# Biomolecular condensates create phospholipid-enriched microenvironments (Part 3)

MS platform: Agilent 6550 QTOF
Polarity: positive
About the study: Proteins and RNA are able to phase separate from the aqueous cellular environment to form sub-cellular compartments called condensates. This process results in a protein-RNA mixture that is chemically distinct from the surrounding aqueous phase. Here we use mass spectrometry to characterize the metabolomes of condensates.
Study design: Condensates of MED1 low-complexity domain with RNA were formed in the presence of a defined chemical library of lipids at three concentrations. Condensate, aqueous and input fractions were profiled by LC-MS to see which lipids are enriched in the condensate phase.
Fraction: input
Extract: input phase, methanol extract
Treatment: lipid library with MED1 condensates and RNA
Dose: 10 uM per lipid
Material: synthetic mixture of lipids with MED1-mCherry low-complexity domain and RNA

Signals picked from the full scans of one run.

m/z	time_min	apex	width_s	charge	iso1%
274.201	1.07	1.6e4	4	-	-
363.362	1.07	1.6e4	8	-	-
219.102	1.07	1.5e4	6	-	-
169.086	1.07	1.5e4	6	-	-
333.054	1.07	1.5e4	4	-	-
288.219	1.07	1.5e4	4	-	-
207.065	1.09	4.5e4	24	-	-
432.238	1.09	4.3e4	39	-	-
154.086	1.09	4.1e4	41	-	-
313.273	1.09	3.9e4	42	-	-
297.279	1.09	3.9e4	42	-	-
299.258	1.09	3.5e4	26	-	-
283.263	1.09	3.5e4	42	-	-
285.242	1.09	3.5e4	42	-	-
149.060	1.09	3.2e4	26	-	-
317.056	1.09	3.1e4	24	-	-
271.226	1.09	3.0e4	25	-	-
229.144	1.09	2.8e4	23	-	-
223.169	1.09	2.7e4	24	-	-
246.171	1.09	2.6e4	25	-	-
199.134	1.09	2.6e4	22	-	-
181.122	1.09	2.5e4	23	-	-
163.075	1.09	2.3e4	20	-	-
167.107	1.09	2.3e4	20	-	-
211.133	1.09	2.2e4	22	-	-
349.346	1.09	2.1e4	19	-	-
253.215	1.09	2.1e4	8	-	-
284.295	1.09	2.0e4	15	-	-
265.181	1.09	2.0e4	9	-	-
338.234	1.09	2.0e4	7	-	-
343.287	1.09	2.0e4	8	-	-
287.226	1.09	1.9e4	10	-	-
369.336	1.09	1.9e4	8	-	-
258.208	1.09	1.9e4	9	-	-
275.164	1.09	1.8e4	8	-	-
244.191	1.09	1.8e4	8	-	-
272.223	1.09	1.8e4	12	-	-
254.141	1.09	1.8e4	10	-	-
225.184	1.09	1.7e4	8	-	-
281.248	1.09	1.7e4	9	-	-
